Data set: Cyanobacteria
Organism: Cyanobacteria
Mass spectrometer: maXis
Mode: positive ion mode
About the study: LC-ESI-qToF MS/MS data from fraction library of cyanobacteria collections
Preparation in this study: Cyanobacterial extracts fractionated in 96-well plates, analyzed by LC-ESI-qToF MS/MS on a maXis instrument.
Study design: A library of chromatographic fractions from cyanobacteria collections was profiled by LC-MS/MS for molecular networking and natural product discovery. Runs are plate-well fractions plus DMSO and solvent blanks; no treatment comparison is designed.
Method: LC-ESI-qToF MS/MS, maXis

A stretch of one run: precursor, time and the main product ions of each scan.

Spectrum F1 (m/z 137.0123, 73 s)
134.980=14.4% / 130.011=7.4% / 125.011=16.5% / 124.987=8.0% / 124.023=7.7% / 118.016=12.1% / 116.971=8.5% / 116.004=100.0% / 110.015=7.7% / 108.996=8.0% / 107.001=38.7% / 98.986=7.8% / 97.994=30.8% / 90.980=9.0%

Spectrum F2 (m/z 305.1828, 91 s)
293.047=90.2% / 255.968=86.3% / 238.815=96.1% / 236.903=82.4% / 234.937=88.3% / 228.958=84.3% / 227.097=88.3% / 225.012=86.3% / 224.913=100.0% / 204.965=88.3% / 195.955=92.2% / 144.987=88.3% / 119.050=90.2% / 101.002=80.4%

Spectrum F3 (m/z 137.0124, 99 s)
137.015=9.7% / 134.977=27.1% / 125.008=22.4% / 117.997=11.4% / 117.001=10.6% / 116.968=10.1% / 116.908=9.1% / 116.004=100.0% / 110.998=8.6% / 106.999=66.6% / 105.978=8.0% / 97.993=26.1% / 85.020=8.2% / 63.987=9.1%

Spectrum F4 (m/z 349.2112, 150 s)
347.209=50.6% / 347.171=55.3% / 342.881=57.7% / 308.975=52.9% / 274.013=50.6% / 273.929=100.0% / 273.246=61.2% / 272.132=50.6% / 258.947=54.1% / 249.942=78.9% / 197.020=54.1% / 176.054=61.2% / 165.100=49.4% / 127.111=64.7%

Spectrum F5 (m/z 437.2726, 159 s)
393.189=74.5% / 379.135=70.6% / 370.405=100.0% / 366.051=76.5% / 359.041=96.1% / 331.092=80.4% / 330.980=90.2% / 324.040=82.4% / 308.068=88.3% / 297.249=84.3% / 214.892=84.3% / 195.106=98.0% / 181.061=84.3% / 140.053=78.4%

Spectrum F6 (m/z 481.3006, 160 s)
478.907=68.9% / 446.666=79.3% / 404.032=68.9% / 356.219=74.1% / 331.215=67.2% / 327.024=70.7% / 317.106=68.9% / 289.088=96.6% / 267.106=74.1% / 249.951=100.0% / 249.121=75.8% / 204.097=70.7% / 185.179=94.8% / 130.850=77.6%

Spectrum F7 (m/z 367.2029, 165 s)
365.193=69.3% / 365.152=53.9% / 365.125=54.8% / 302.985=60.6% / 289.060=52.9% / 285.076=56.7% / 277.155=55.8% / 273.118=51.9% / 263.043=53.9% / 261.124=53.9% / 235.108=52.9% / 220.940=100.0% / 207.079=51.0% / 150.180=65.4%

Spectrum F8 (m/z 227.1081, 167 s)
225.111=34.7% / 225.011=31.8% / 193.077=32.9% / 171.052=30.1% / 160.003=33.5% / 159.085=29.0% / 156.035=34.1% / 154.087=100.0% / 140.048=30.7% / 139.126=32.4% / 135.014=30.7% / 131.972=46.0% / 130.063=29.5% / 126.059=30.1%

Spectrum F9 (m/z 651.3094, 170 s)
651.316=12.9% / 448.159=18.1% / 447.849=11.8% / 447.151=100.0% / 430.145=23.1% / 354.104=16.2% / 351.100=16.2% / 297.086=14.4% / 279.073=12.5% / 261.067=18.1% / 237.027=11.6% / 233.068=17.9% / 215.059=14.6% / 173.012=14.8%

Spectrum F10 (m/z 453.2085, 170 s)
453.207=11.0% / 447.142=10.1% / 418.170=9.0% / 350.189=14.8% / 349.180=27.3% / 333.025=8.6% / 322.180=11.4% / 250.070=18.6% / 249.069=100.0% / 225.035=10.0% / 206.035=7.9% / 205.028=14.8% / 203.065=7.7% / 177.048=60.5%

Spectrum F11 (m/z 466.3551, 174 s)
464.193=12.2% / 449.305=15.6% / 448.303=24.1% / 431.301=28.1% / 430.293=57.5% / 413.291=35.5% / 412.285=100.0% / 338.257=12.5% / 337.251=36.3% / 227.145=17.9% / 158.076=12.1% / 147.118=13.0% / 143.085=13.6% / 95.018=9.1%

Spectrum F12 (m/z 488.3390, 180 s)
470.293=30.0% / 470.247=22.2% / 469.232=21.0% / 452.275=49.8% / 442.257=26.3% / 416.926=25.1% / 414.274=31.7% / 413.271=100.0% / 412.281=27.2% / 369.035=26.7% / 357.178=21.4% / 343.936=24.3% / 220.143=25.9% / 120.086=22.2%

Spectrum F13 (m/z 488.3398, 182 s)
471.285=43.3% / 470.285=100.0% / 458.461=42.5% / 430.315=44.9% / 429.143=43.3% / 414.269=51.2% / 413.272=74.8% / 409.088=48.0% / 406.203=44.9% / 365.219=48.0% / 325.145=41.7% / 312.108=46.5% / 263.124=41.7% / 136.924=42.5%

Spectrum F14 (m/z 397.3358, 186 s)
395.155=100.0% / 377.332=42.7% / 356.272=38.5% / 354.741=32.9% / 321.138=35.7% / 306.958=35.0% / 301.139=35.0% / 292.128=35.7% / 279.206=35.0% / 265.120=35.7% / 244.946=35.7% / 226.957=32.9% / 222.149=41.3% / 207.008=34.3%

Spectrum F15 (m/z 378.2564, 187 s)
376.327=38.6% / 376.205=45.7% / 376.179=53.6% / 360.209=100.0% / 355.367=44.1% / 349.041=44.1% / 326.985=44.1% / 325.023=41.0% / 314.942=42.5% / 276.195=37.8% / 271.251=72.5% / 270.243=96.8% / 205.094=42.5% / 105.071=37.8%

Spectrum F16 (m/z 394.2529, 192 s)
333.385=9.1% / 322.128=12.5% / 308.012=8.0% / 303.062=8.3% / 279.100=14.6% / 278.101=100.0% / 266.096=9.1% / 228.133=9.1% / 225.060=8.1% / 222.074=9.1% / 206.098=8.8% / 194.077=8.1% / 138.051=20.8% / 130.968=9.6%

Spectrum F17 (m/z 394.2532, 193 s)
385.884=7.0% / 376.211=17.7% / 374.249=6.0% / 314.000=6.5% / 304.120=6.0% / 296.906=6.0% / 279.103=14.1% / 278.100=100.0% / 248.086=6.0% / 194.102=6.1% / 193.073=7.9% / 181.048=10.3% / 154.019=10.1% / 137.062=6.1%

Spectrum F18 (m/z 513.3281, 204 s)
504.271=68.1% / 456.745=46.4% / 450.740=100.0% / 448.247=41.3% / 434.244=40.6% / 405.181=63.1% / 396.183=44.9% / 392.235=58.7% / 371.206=47.1% / 362.697=47.1% / 357.204=44.2% / 324.151=42.8% / 158.020=47.8% / 100.111=57.3%

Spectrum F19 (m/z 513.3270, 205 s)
509.466=45.3% / 507.240=52.7% / 458.257=48.0% / 447.734=100.0% / 439.236=86.5% / 399.218=66.9% / 398.714=57.4% / 392.215=72.3% / 335.185=58.1% / 334.676=59.4% / 331.154=45.9% / 320.678=54.7% / 301.170=46.6% / 100.112=60.1%

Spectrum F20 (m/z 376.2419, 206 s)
374.241=45.4% / 360.214=61.1% / 350.168=48.2% / 279.156=100.0% / 278.987=42.6% / 264.035=40.8% / 236.903=46.3% / 234.057=47.3% / 223.085=50.0% / 222.071=66.7% / 211.151=39.8% / 198.002=44.5% / 183.102=45.4% / 135.044=44.5%

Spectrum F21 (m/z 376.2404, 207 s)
360.209=84.1% / 355.170=37.1% / 337.651=36.4% / 316.059=43.2% / 301.219=44.0% / 298.163=37.9% / 294.942=37.9% / 279.154=72.0% / 263.170=43.2% / 260.041=35.6% / 238.001=41.7% / 222.072=100.0% / 215.748=39.4% / 194.074=36.4%

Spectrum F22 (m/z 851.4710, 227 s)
718.337=5.1% / 651.728=5.5% / 651.291=5.2% / 615.129=4.9% / 521.860=5.1% / 439.194=11.9% / 438.190=23.0% / 437.193=100.0% / 367.268=5.7% / 348.208=4.8% / 348.008=5.4% / 341.214=5.9% / 306.025=5.7% / 124.954=5.5%

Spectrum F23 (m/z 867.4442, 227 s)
763.229=5.6% / 752.175=5.5% / 682.074=6.0% / 621.741=5.6% / 617.802=6.0% / 455.169=12.1% / 454.168=42.3% / 453.168=100.0% / 451.365=5.4% / 439.195=5.5% / 437.190=11.3% / 189.091=6.4% / 158.968=5.9% / 111.044=5.5%

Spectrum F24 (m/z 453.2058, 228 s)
436.438=63.8% / 407.126=59.4% / 402.438=100.0% / 388.880=63.8% / 376.207=62.3% / 375.756=68.1% / 332.888=65.2% / 329.137=63.8% / 261.931=58.0% / 219.013=55.1% / 182.032=73.9% / 171.010=94.2% / 123.116=59.4% / 119.050=58.0%

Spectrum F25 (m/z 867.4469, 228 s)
832.150=2.7% / 785.641=2.4% / 769.068=3.1% / 456.177=2.5% / 455.167=20.8% / 454.170=22.5% / 453.167=100.0% / 438.190=2.8% / 437.191=3.2% / 405.706=2.8% / 336.715=2.8% / 327.381=2.7% / 265.133=2.4% / 158.962=2.7%

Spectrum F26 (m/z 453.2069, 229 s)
413.450=95.0% / 409.144=100.0% / 409.064=75.0% / 391.656=73.3% / 378.186=73.3% / 373.175=90.0% / 369.134=75.0% / 350.112=83.3% / 335.040=78.3% / 298.940=75.0% / 278.897=78.3% / 258.906=81.6% / 221.062=73.3% / 202.004=80.0%

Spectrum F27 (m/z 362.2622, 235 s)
346.224=6.9% / 345.221=21.0% / 344.219=100.0% / 322.239=3.0% / 321.214=2.0% / 302.898=2.4% / 164.031=3.1%

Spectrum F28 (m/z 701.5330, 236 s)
438.201=3.2% / 364.233=5.0% / 363.231=16.4% / 362.227=100.0% / 346.223=5.3% / 345.223=19.8% / 344.217=44.8% / 322.229=3.2% / 217.909=4.3% / 207.178=3.7% / 194.077=3.2% / 136.046=3.8% / 114.052=3.4% / 99.039=3.4%

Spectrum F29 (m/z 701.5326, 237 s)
655.307=2.0% / 364.233=4.0% / 363.233=26.9% / 362.229=100.0% / 361.976=2.7% / 346.221=2.5% / 345.222=6.9% / 344.218=37.6% / 165.031=2.1% / 138.048=2.0%

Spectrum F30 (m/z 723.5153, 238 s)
685.423=6.2% / 621.282=6.9% / 433.158=6.4% / 391.076=6.4% / 386.222=9.2% / 385.213=17.4% / 384.212=100.0% / 364.243=6.5% / 363.230=6.1% / 345.218=6.9% / 329.099=6.1% / 207.172=6.4% / 160.035=17.7% / 120.837=6.5%

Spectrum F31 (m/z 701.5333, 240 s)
364.235=2.1% / 363.233=17.0% / 362.230=100.0% / 345.221=7.1% / 344.220=37.4% / 322.237=3.2%

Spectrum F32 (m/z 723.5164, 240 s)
721.435=4.2% / 705.443=5.0% / 703.446=5.2% / 386.217=5.0% / 385.214=19.6% / 384.211=100.0% / 364.241=3.7% / 363.230=3.6% / 362.231=13.9% / 344.218=9.4% / 323.240=4.8% / 322.238=4.9% / 216.057=4.7% / 160.034=18.6%

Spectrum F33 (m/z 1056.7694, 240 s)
745.430=12.0% / 723.453=45.0% / 719.442=11.9% / 718.435=24.5% / 717.434=78.9% / 699.421=19.8% / 681.420=29.8% / 550.292=14.6% / 549.283=41.7% / 531.275=45.4% / 493.256=18.7% / 399.142=12.5% / 384.211=100.0% / 362.229=19.0%

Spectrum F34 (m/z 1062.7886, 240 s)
746.431=6.6% / 745.437=5.6% / 725.454=8.4% / 724.453=22.6% / 723.452=60.0% / 702.483=3.8% / 701.470=4.3% / 386.223=4.5% / 385.214=25.4% / 384.212=100.0% / 363.234=4.8% / 362.231=13.2% / 345.218=4.9% / 344.222=3.1%

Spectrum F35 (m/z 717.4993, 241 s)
550.286=29.5% / 549.281=44.3% / 531.272=58.6% / 396.203=35.7% / 379.202=75.6% / 378.198=100.0% / 362.226=32.4% / 360.183=50.0% / 325.106=44.0% / 322.233=28.9% / 287.086=29.2% / 269.077=36.9% / 228.053=41.1% / 210.043=28.0%

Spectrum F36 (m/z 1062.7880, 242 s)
746.434=3.0% / 745.439=4.9% / 725.455=9.6% / 724.456=22.4% / 723.452=56.8% / 719.429=2.7% / 701.466=2.9% / 386.217=3.5% / 385.213=25.7% / 384.211=100.0% / 362.227=8.2% / 344.217=3.3% / 322.230=2.9% / 160.032=2.6%

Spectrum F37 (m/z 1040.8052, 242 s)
703.472=6.6% / 702.471=16.8% / 701.470=39.0% / 364.236=3.3% / 363.233=18.1% / 362.229=100.0% / 345.221=4.8% / 344.218=25.0%

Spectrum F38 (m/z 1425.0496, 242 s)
1100.659=4.7% / 1085.666=10.0% / 1084.663=13.7% / 1079.679=4.2% / 747.440=16.3% / 746.718=3.5% / 746.436=38.7% / 745.576=3.9% / 745.433=100.0% / 743.408=3.9% / 739.416=4.0% / 410.125=4.5% / 390.128=3.3% / 362.228=5.6%

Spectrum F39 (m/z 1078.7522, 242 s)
912.088=15.1% / 910.039=14.8% / 909.037=13.1% / 746.430=18.8% / 745.433=100.0% / 742.421=14.0% / 740.423=42.0% / 739.420=54.9% / 736.416=14.8% / 724.452=13.1% / 701.478=24.0% / 400.181=25.2% / 363.231=32.0% / 362.227=42.6%

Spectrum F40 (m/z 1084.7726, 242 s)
767.294=8.1% / 749.930=8.6% / 747.421=18.1% / 746.438=39.1% / 745.433=100.0% / 742.447=9.1% / 740.425=12.0% / 739.422=14.7% / 701.468=39.8% / 618.178=8.3% / 498.175=10.4% / 384.225=12.9% / 363.232=10.7% / 362.228=36.3%

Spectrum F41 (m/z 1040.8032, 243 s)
745.427=2.3% / 705.465=2.7% / 703.473=9.0% / 702.471=23.2% / 701.469=43.3% / 517.277=2.1% / 364.236=3.2% / 363.233=18.3% / 362.228=100.0% / 345.223=6.9% / 344.219=22.0%

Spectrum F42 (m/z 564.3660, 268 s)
493.294=30.1% / 492.287=63.5% / 451.176=29.7% / 450.170=72.1% / 395.154=56.6% / 380.171=65.3% / 379.151=35.6% / 378.224=100.0% / 378.157=28.8% / 366.150=37.9% / 308.149=80.9% / 278.095=29.7% / 260.942=28.8% / 212.036=28.8%

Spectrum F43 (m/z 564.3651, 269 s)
525.336=38.2% / 492.291=77.2% / 484.245=30.7% / 451.186=32.0% / 450.172=100.0% / 394.145=36.5% / 379.153=41.5% / 378.223=37.4% / 378.148=64.3% / 360.222=58.1% / 325.146=30.7% / 324.142=49.8% / 309.154=31.5% / 308.144=52.7%

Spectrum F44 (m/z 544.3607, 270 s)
527.319=14.8% / 526.306=15.4% / 525.326=43.6% / 524.322=100.0% / 510.302=18.7% / 506.309=13.6% / 492.285=13.2% / 410.170=8.8% / 302.157=10.3% / 288.144=10.1% / 182.079=10.1% / 180.097=10.2% / 138.091=11.5% / 135.080=10.2%

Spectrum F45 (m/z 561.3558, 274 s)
546.296=8.3% / 524.319=14.4% / 493.294=31.4% / 492.292=100.0% / 381.164=16.7% / 380.168=42.7% / 378.224=41.2% / 324.144=19.3% / 309.148=6.9% / 308.149=44.7% / 306.134=7.4% / 281.171=8.2% / 227.082=7.4% / 194.076=21.0%

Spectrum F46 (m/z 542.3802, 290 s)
526.315=8.8% / 525.324=40.9% / 524.321=100.0% / 511.323=6.9% / 510.306=13.6% / 507.304=6.3% / 506.312=10.4% / 498.492=7.0% / 398.180=16.4% / 302.159=10.3% / 300.143=8.2% / 292.221=5.1% / 288.144=7.9% / 198.072=5.0%

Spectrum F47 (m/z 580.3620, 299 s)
577.375=7.0% / 563.283=10.4% / 562.300=10.4% / 466.193=6.1% / 465.192=20.8% / 464.188=100.0% / 411.164=6.9% / 394.197=8.0% / 393.172=6.6% / 392.167=40.6% / 380.163=14.3% / 379.163=13.5% / 308.146=12.3% / 278.099=13.9%

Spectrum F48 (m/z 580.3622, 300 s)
563.301=4.6% / 562.295=9.1% / 466.200=4.5% / 465.191=20.0% / 464.190=100.0% / 393.175=4.3% / 392.167=37.0% / 380.167=15.4% / 324.142=9.5% / 322.136=5.4% / 308.146=4.6% / 281.099=9.5% / 279.100=5.7% / 278.102=6.9%

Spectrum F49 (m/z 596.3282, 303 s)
538.712=24.6% / 538.181=23.3% / 480.150=100.0% / 468.561=21.6% / 374.455=22.0% / 312.076=45.3% / 294.067=22.9% / 291.970=22.0% / 256.046=29.6% / 238.035=30.9% / 228.061=24.1% / 226.038=31.4% / 215.162=25.4% / 143.009=24.6%

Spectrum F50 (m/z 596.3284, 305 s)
594.232=26.1% / 589.278=26.5% / 481.160=25.7% / 480.155=100.0% / 411.193=27.6% / 409.157=28.3% / 312.075=54.4% / 300.077=48.5% / 294.066=30.1% / 282.069=28.3% / 256.046=29.4% / 238.039=41.9% / 226.038=26.1% / 155.022=39.3%

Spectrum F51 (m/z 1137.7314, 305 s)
1113.088=4.8% / 1098.872=4.6% / 756.559=5.4% / 650.241=4.5% / 582.312=11.5% / 581.309=24.6% / 580.308=100.0% / 562.306=8.6% / 467.196=6.9% / 465.185=26.6% / 464.186=45.2% / 402.148=5.4% / 392.163=4.4% / 322.127=4.8%

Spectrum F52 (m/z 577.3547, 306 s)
562.293=3.2% / 558.330=2.2% / 465.191=14.5% / 464.189=100.0% / 418.181=2.1% / 392.167=12.1% / 380.166=6.2% / 322.125=2.6% / 308.145=2.8% / 281.098=3.8%

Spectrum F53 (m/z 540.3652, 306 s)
533.823=9.4% / 525.324=30.0% / 524.321=100.0% / 508.326=11.7% / 508.008=9.6% / 506.316=17.7% / 456.084=8.5% / 414.347=8.7% / 329.731=9.2% / 302.155=17.5% / 191.142=8.5% / 177.111=10.9% / 135.076=8.7% / 114.053=10.4%

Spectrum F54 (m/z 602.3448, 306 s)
582.317=13.7% / 531.266=16.8% / 512.257=35.6% / 486.168=33.4% / 415.152=23.9% / 414.150=54.2% / 402.150=34.6% / 398.196=34.6% / 330.131=40.8% / 301.085=18.1% / 300.080=100.0% / 216.063=27.1% / 176.164=13.4% / 160.032=24.6%

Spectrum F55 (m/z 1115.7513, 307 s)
580.311=11.5% / 565.312=13.6% / 564.311=25.1% / 562.290=9.8% / 559.332=47.7% / 558.328=100.0% / 540.315=14.1% / 524.315=15.1% / 506.311=22.6% / 464.193=22.9% / 424.197=11.7% / 303.167=14.3% / 302.160=11.9% / 300.140=27.3%

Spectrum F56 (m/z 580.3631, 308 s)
563.300=2.8% / 562.297=7.6% / 466.193=3.1% / 465.192=19.9% / 464.189=100.0% / 411.148=3.0% / 393.171=5.8% / 392.167=32.8% / 380.166=8.7% / 324.139=5.5% / 322.125=3.6% / 308.145=5.4% / 281.099=7.2% / 278.099=7.8%

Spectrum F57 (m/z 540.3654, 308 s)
525.323=26.0% / 524.320=100.0% / 523.588=5.1% / 489.484=5.1% / 320.220=5.0% / 313.152=4.7% / 312.142=7.6% / 303.157=4.8% / 302.161=10.9% / 223.170=4.9% / 168.144=5.5% / 167.143=13.9% / 149.130=5.7% / 116.069=5.3%

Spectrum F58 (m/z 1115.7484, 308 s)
580.302=18.5% / 564.310=28.1% / 560.336=10.4% / 559.329=37.8% / 558.327=100.0% / 541.317=9.1% / 540.322=22.1% / 525.317=11.5% / 524.326=40.4% / 506.315=9.4% / 303.156=9.4% / 302.153=17.5% / 300.145=15.1% / 223.173=9.3%

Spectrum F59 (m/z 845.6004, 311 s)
789.690=60.0% / 782.727=77.2% / 775.112=87.1% / 758.207=62.9% / 660.220=68.6% / 639.371=77.2% / 608.279=64.3% / 576.010=72.9% / 544.956=58.6% / 312.972=87.1% / 302.967=61.4% / 226.973=100.0% / 216.923=61.4% / 156.985=77.2%

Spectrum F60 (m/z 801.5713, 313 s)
735.215=74.1% / 706.915=81.5% / 633.091=92.6% / 632.390=88.9% / 621.031=74.1% / 615.924=88.9% / 531.208=90.8% / 496.500=94.5% / 421.041=77.8% / 371.222=88.9% / 348.915=74.1% / 330.123=100.0% / 302.201=72.3% / 175.064=90.8%

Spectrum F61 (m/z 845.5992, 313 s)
827.712=100.0% / 766.432=83.0% / 759.944=84.9% / 724.746=79.2% / 719.559=81.1% / 712.652=88.6% / 603.511=79.2% / 448.705=86.8% / 424.897=96.2% / 357.171=100.0% / 243.874=98.1% / 226.946=75.4% / 198.054=86.8% / 92.009=86.8%

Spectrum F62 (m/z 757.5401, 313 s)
753.510=80.8% / 744.666=62.8% / 624.277=59.0% / 609.009=62.8% / 586.292=100.0% / 442.312=57.7% / 434.732=57.7% / 423.105=57.7% / 357.141=66.6% / 347.115=65.4% / 288.921=61.5% / 256.961=61.5% / 200.101=64.1% / 179.174=57.7%

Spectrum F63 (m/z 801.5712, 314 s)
793.861=38.3% / 757.225=53.3% / 751.268=38.3% / 732.788=40.8% / 718.957=40.8% / 716.210=41.7% / 710.995=36.6% / 629.231=40.0% / 596.249=36.6% / 592.421=36.6% / 572.256=35.0% / 555.097=37.5% / 438.133=39.2% / 226.943=100.0%

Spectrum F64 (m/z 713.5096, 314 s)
690.780=68.1% / 678.714=100.0% / 658.415=59.4% / 651.651=58.0% / 638.978=59.4% / 634.664=62.3% / 620.501=60.9% / 558.755=55.1% / 496.606=81.2% / 485.892=66.7% / 418.912=69.6% / 255.196=55.1% / 195.074=79.7% / 186.080=59.4%

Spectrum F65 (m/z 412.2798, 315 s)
409.735=69.9% / 409.232=100.0% / 408.244=36.4% / 389.895=31.8% / 371.166=35.8% / 350.887=29.6% / 350.788=32.4% / 291.858=37.0% / 254.987=42.1% / 250.117=39.8% / 199.120=29.6% / 177.112=53.4% / 155.097=34.1% / 123.115=30.1%

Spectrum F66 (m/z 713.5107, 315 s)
710.698=69.5% / 675.390=74.6% / 665.230=86.5% / 664.221=100.0% / 626.534=84.8% / 616.848=72.9% / 613.250=67.8% / 555.655=81.4% / 549.158=84.8% / 429.821=66.1% / 346.096=69.5% / 220.930=89.8% / 155.059=79.7% / 127.034=64.4%

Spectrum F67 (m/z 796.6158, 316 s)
794.204=66.1% / 762.399=67.7% / 716.456=80.6% / 610.292=67.7% / 559.862=64.5% / 558.346=64.5% / 392.883=88.7% / 277.213=67.7% / 259.212=82.3% / 233.191=77.4% / 231.090=83.9% / 221.137=87.1% / 189.939=100.0% / 178.132=66.1%

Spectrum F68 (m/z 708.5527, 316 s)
695.018=53.8% / 661.309=55.1% / 644.807=53.8% / 631.280=59.0% / 604.451=68.0% / 535.879=70.5% / 533.766=60.3% / 440.055=55.1% / 423.745=52.5% / 366.853=51.3% / 359.141=57.7% / 313.032=57.7% / 234.183=53.8% / 233.190=100.0%

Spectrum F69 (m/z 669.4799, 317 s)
611.192=58.3% / 593.546=54.2% / 585.828=47.9% / 577.859=64.6% / 569.765=59.4% / 526.330=47.9% / 441.309=49.0% / 424.146=47.9% / 334.288=59.4% / 331.181=45.8% / 259.115=46.9% / 226.957=100.0% / 148.108=45.8% / 132.995=45.8%

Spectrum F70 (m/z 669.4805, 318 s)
667.027=85.3% / 662.691=77.0% / 657.231=100.0% / 640.548=80.4% / 522.843=72.1% / 452.121=72.1% / 443.665=75.4% / 419.229=77.0% / 413.188=72.1% / 331.162=98.4% / 318.207=73.8% / 306.123=80.4% / 250.106=80.4% / 243.123=75.4%

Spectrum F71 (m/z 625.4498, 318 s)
546.498=72.6% / 412.198=60.3% / 406.192=61.7% / 390.154=76.8% / 375.205=68.5% / 371.165=65.7% / 370.134=65.7% / 321.974=61.7% / 321.931=58.9% / 235.134=58.9% / 229.097=63.0% / 220.935=100.0% / 210.037=75.4% / 166.139=69.9%

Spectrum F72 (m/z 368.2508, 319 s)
365.707=100.0% / 365.216=28.9% / 345.688=31.5% / 304.180=26.2% / 303.181=28.2% / 289.167=28.9% / 282.282=26.2% / 279.234=27.5% / 277.282=33.6% / 255.133=32.9% / 212.900=26.2% / 165.091=30.2% / 148.845=29.5% / 107.972=32.2%

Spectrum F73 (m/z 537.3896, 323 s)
522.308=16.7% / 413.201=14.8% / 412.193=100.0% / 341.175=13.2% / 340.175=36.6% / 288.197=22.1% / 272.157=13.2% / 227.118=16.2% / 226.105=61.2% / 226.014=15.4% / 221.143=13.7% / 180.104=16.7% / 171.057=12.9% / 139.095=16.4%

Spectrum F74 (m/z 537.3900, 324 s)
535.220=5.6% / 522.307=5.1% / 465.238=5.2% / 425.202=5.2% / 413.201=16.4% / 412.197=100.0% / 340.174=13.5% / 336.222=5.8% / 331.177=5.5% / 302.157=9.9% / 300.146=5.0% / 226.107=16.9% / 199.092=10.2% / 180.100=6.7%

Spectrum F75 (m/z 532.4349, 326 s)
516.362=34.1% / 515.358=100.0% / 514.929=15.0% / 496.731=14.6% / 455.315=12.2% / 409.287=20.5% / 404.225=16.2% / 310.186=11.9% / 277.217=15.3% / 199.095=12.9% / 179.127=12.2% / 165.091=17.4% / 147.084=18.4% / 133.087=12.2%

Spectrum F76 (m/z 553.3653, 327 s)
550.291=23.2% / 540.317=70.2% / 538.336=32.7% / 524.328=100.0% / 522.312=20.6% / 512.084=18.8% / 452.199=20.6% / 412.194=76.1% / 340.175=32.7% / 312.140=25.0% / 277.150=21.0% / 226.106=19.1% / 219.186=18.8% / 180.100=30.1%

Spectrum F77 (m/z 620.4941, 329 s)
618.262=100.0% / 603.405=61.6% / 602.296=65.7% / 575.194=82.2% / 549.164=61.6% / 538.079=68.5% / 536.594=71.2% / 409.452=60.3% / 402.169=89.0% / 394.147=64.4% / 221.170=75.3% / 207.138=69.8% / 177.114=64.4% / 152.068=63.0%

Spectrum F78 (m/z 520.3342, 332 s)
504.286=39.6% / 498.471=35.4% / 448.263=63.2% / 430.251=49.3% / 380.166=47.9% / 362.184=35.4% / 350.155=33.3% / 343.071=37.5% / 324.137=45.8% / 316.187=90.2% / 309.148=36.1% / 308.146=100.0% / 253.071=37.5% / 194.081=83.3%

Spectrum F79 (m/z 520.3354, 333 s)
505.172=21.7% / 502.273=30.1% / 448.264=49.8% / 430.250=48.9% / 407.176=20.5% / 380.170=51.5% / 324.136=59.8% / 317.189=27.6% / 316.188=38.5% / 309.143=24.7% / 308.146=100.0% / 288.918=36.0% / 195.083=20.9% / 194.077=22.2%

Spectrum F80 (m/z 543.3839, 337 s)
524.318=100.0% / 507.504=38.2% / 489.477=29.1% / 386.178=79.7% / 356.184=35.1% / 303.165=32.3% / 302.160=100.0% / 223.165=38.2% / 210.111=45.8% / 195.171=32.3% / 182.081=50.6% / 167.141=34.7% / 160.037=27.9% / 154.084=51.8%

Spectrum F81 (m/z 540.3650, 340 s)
538.343=67.4% / 537.337=100.0% / 524.322=12.7% / 523.302=11.7% / 522.299=24.2% / 412.190=11.0% / 356.186=6.9% / 303.159=14.6% / 302.158=64.5% / 300.146=8.7% / 239.158=6.6% / 221.151=6.9% / 183.137=9.7% / 175.145=11.0%

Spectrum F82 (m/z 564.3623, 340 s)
562.298=100.0% / 492.277=4.3% / 491.283=10.3% / 490.274=21.3% / 377.212=8.1% / 376.209=10.0% / 336.144=5.5% / 324.140=7.8% / 308.148=13.4% / 281.097=4.9% / 279.154=6.1% / 250.098=5.6% / 220.195=4.1% / 194.075=9.0%

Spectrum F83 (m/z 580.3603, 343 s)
578.271=42.7% / 464.184=51.1% / 409.164=32.1% / 408.162=100.0% / 392.168=27.6% / 380.165=20.3% / 337.142=23.3% / 336.141=45.5% / 324.139=20.7% / 322.119=27.1% / 281.099=22.6% / 222.072=16.9% / 216.059=20.3% / 160.033=22.0%

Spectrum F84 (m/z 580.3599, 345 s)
578.330=18.2% / 578.263=62.0% / 464.187=44.6% / 441.158=20.6% / 410.175=22.3% / 409.167=25.6% / 408.162=100.0% / 398.192=19.7% / 392.171=23.1% / 336.146=31.8% / 325.143=12.9% / 324.141=30.2% / 278.102=12.8% / 160.034=25.7%

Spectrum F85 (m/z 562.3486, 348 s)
492.297=29.7% / 491.282=35.6% / 490.276=66.7% / 412.202=31.6% / 409.176=34.7% / 408.161=100.0% / 380.168=40.4% / 378.218=23.4% / 377.210=37.3% / 376.209=92.9% / 336.144=39.3% / 324.145=27.7% / 308.145=58.2% / 194.074=23.7%

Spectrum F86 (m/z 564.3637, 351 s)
562.298=100.0% / 529.320=7.7% / 492.291=7.9% / 490.279=15.2% / 408.162=7.6% / 378.228=10.1% / 377.213=6.2% / 376.209=9.6% / 362.936=7.5% / 360.214=5.5% / 336.141=10.9% / 308.148=14.5% / 281.095=6.9% / 252.119=7.5%

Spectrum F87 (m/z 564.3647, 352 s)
562.296=100.0% / 492.290=14.6% / 490.280=12.4% / 474.281=12.3% / 408.163=14.8% / 380.166=9.2% / 378.221=10.6% / 377.210=11.5% / 376.207=9.8% / 360.215=17.8% / 336.141=15.3% / 324.138=7.9% / 322.125=8.1% / 138.051=8.3%

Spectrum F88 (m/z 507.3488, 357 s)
504.826=100.0% / 502.158=50.0% / 439.152=66.0% / 392.164=53.8% / 288.912=50.9% / 266.145=50.9% / 254.137=49.1% / 244.151=56.6% / 232.129=51.9% / 177.117=57.6% / 176.073=52.8% / 169.030=56.6% / 165.089=51.9% / 133.089=48.1%

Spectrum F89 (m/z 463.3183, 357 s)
461.291=71.6% / 461.255=52.9% / 460.769=100.0% / 460.276=69.6% / 460.235=50.0% / 383.120=48.1% / 375.195=48.1% / 330.994=48.1% / 265.167=54.0% / 158.954=48.1% / 133.084=51.0% / 127.145=51.0% / 124.078=50.0% / 116.924=49.0%

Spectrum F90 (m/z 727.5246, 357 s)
714.754=84.0% / 625.515=71.4% / 614.790=71.4% / 604.037=75.0% / 600.999=73.2% / 573.807=91.1% / 472.871=82.1% / 446.871=100.0% / 430.272=69.7% / 391.202=75.0% / 254.911=69.7% / 226.947=85.7% / 220.937=80.4% / 133.083=75.0%

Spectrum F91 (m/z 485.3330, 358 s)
483.800=49.6% / 483.307=90.7% / 482.286=100.0% / 474.300=73.1% / 459.244=79.8% / 442.194=67.2% / 411.733=60.5% / 404.927=49.6% / 400.259=49.6% / 328.132=51.2% / 315.195=58.8% / 243.168=47.9% / 168.105=47.9% / 111.075=62.2%
